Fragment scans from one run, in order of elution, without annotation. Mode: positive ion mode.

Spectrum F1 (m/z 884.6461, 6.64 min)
peak_mz = np.array([86.0970,124.9999,184.0732,826.5953,827.5978])
int = np.array([18,9,100,20,8])

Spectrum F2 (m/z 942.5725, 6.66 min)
peak_mz = np.array([86.0970,125.0000,146.9818,184.0733,185.0771,685.5377,686.5414,883.4795,942.5688])
int = np.array([24,12,5,100,3,9,5,3,28])

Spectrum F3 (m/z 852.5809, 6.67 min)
peak_mz = np.array([60.0816,86.0970,124.9999,184.0732,185.0768,784.5862,852.5816])
int = np.array([4,17,10,100,4,4,3])

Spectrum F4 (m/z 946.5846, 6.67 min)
peak_mz = np.array([86.0970,124.9999,184.0732,185.0769,946.5903])
int = np.array([21,12,100,8,13])

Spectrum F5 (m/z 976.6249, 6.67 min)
peak_mz = np.array([86.0970,124.9999,184.0732,918.5742,919.5771])
int = np.array([19,11,100,22,8])

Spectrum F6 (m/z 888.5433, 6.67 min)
peak_mz = np.array([86.0970,125.0000,184.0732,185.0768,198.0891,888.5469])
int = np.array([22,10,100,8,3,15])

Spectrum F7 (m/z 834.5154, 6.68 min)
peak_mz = np.array([60.0815,67.0549,81.0705,86.0970,95.0860,124.9999,184.0733,185.0769,405.2768,469.2487])
int = np.array([4,3,3,20,3,11,100,5,6,7])

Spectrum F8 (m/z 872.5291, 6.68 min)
peak_mz = np.array([86.0970,124.9999,146.9817,184.0732,185.0768,653.5087,872.5345])
int = np.array([22,11,4,100,3,3,14])

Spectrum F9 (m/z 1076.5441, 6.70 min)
peak_mz = np.array([86.0970,98.9846,125.0000,184.0732,185.0769,1076.5480])
int = np.array([23,3,14,100,4,30])

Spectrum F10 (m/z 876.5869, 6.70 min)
peak_mz = np.array([86.0970,125.0000,146.9818,184.0733,185.0770,808.5842,876.5748])
int = np.array([21,10,4,100,5,5,5])

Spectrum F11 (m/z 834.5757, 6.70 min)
peak_mz = np.array([60.0816,86.0970,95.0861,125.0000,184.0733,185.0771,405.2766,469.2472,834.5784])
int = np.array([3,19,3,11,100,6,4,4,10])

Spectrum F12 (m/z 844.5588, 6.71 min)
peak_mz = np.array([60.0816,86.0970,124.9999,184.0732,185.0770,844.5614])
int = np.array([4,22,11,100,6,12])

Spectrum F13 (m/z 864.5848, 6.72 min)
peak_mz = np.array([60.0815,86.0970,124.9999,184.0732,185.0768,864.5853])
int = np.array([3,20,10,100,3,13])

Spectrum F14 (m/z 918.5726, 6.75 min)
peak_mz = np.array([86.0970,125.0000,184.0734,918.5758])
int = np.array([18,11,100,18])

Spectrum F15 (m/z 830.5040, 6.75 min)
peak_mz = np.array([60.0816,86.0970,125.0000,184.0733,185.0769,830.4956])
int = np.array([3,18,11,100,9,5])

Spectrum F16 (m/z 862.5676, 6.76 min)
peak_mz = np.array([60.0816,86.0970,125.0000,146.9818,184.0733,185.0763,643.5269,644.5309,803.4946,804.6143,862.5728])
int = np.array([4,30,10,12,100,4,19,6,5,3,26])

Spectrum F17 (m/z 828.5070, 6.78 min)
peak_mz = np.array([60.0816,86.0970,125.0000,184.0733,185.0769])
int = np.array([3,19,10,100,4])

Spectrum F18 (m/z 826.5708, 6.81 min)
peak_mz = np.array([60.0815,86.0970,124.9999,184.0732,826.5724])
int = np.array([3,19,11,100,15])

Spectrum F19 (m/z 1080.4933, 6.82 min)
peak_mz = np.array([86.0970,98.9845,124.9999,184.0733,185.0767,1080.5007])
int = np.array([25,4,14,100,5,26])

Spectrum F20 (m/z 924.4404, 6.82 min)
peak_mz = np.array([86.0969,124.9999,184.0732,185.0768,924.4482])
int = np.array([20,12,100,9,5])

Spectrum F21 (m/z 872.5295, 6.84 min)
peak_mz = np.array([86.0970,125.0000,184.0733,185.0766,872.5321])
int = np.array([21,11,100,3,13])

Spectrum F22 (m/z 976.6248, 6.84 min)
peak_mz = np.array([86.0969,124.9999,184.0731,185.0767,918.5736,919.5759])
int = np.array([19,11,100,3,21,8])

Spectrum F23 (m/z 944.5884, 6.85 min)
peak_mz = np.array([86.0970,124.9999,184.0732,185.0767,908.6126,944.5795])
int = np.array([21,12,100,5,3,12])

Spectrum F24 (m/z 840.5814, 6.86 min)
peak_mz = np.array([60.0816,86.0970,125.0000,184.0732,185.0770,544.3405,840.5849])
int = np.array([4,19,11,100,5,5,7])

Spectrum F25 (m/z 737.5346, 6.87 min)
peak_mz = np.array([86.0970,104.1074,125.0000,184.0733,185.0773,554.4702,555.4736,737.5356])
int = np.array([14,5,7,100,3,13,4,12])

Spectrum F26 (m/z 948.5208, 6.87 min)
peak_mz = np.array([86.0970,124.9999,184.0732,185.0768,948.5192])
int = np.array([20,12,100,6,5])

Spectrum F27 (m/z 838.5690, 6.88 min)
peak_mz = np.array([60.0816,86.0970,125.0000,184.0733,185.0768,838.5760])
int = np.array([3,17,10,100,4,9])

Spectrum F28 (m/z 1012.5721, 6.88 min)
peak_mz = np.array([86.0970,125.0000,184.0733,185.0768,1012.5638])
int = np.array([21,14,100,4,16])

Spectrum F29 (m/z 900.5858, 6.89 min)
peak_mz = np.array([86.0970,125.0000,184.0732,185.0769,900.5892])
int = np.array([21,12,100,3,12])

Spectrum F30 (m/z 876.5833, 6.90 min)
peak_mz = np.array([86.0970,125.0000,146.9817,184.0733,185.0770,808.5831,840.6097])
int = np.array([21,11,5,100,4,5,4])

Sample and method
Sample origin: Homo sapiens
Preparation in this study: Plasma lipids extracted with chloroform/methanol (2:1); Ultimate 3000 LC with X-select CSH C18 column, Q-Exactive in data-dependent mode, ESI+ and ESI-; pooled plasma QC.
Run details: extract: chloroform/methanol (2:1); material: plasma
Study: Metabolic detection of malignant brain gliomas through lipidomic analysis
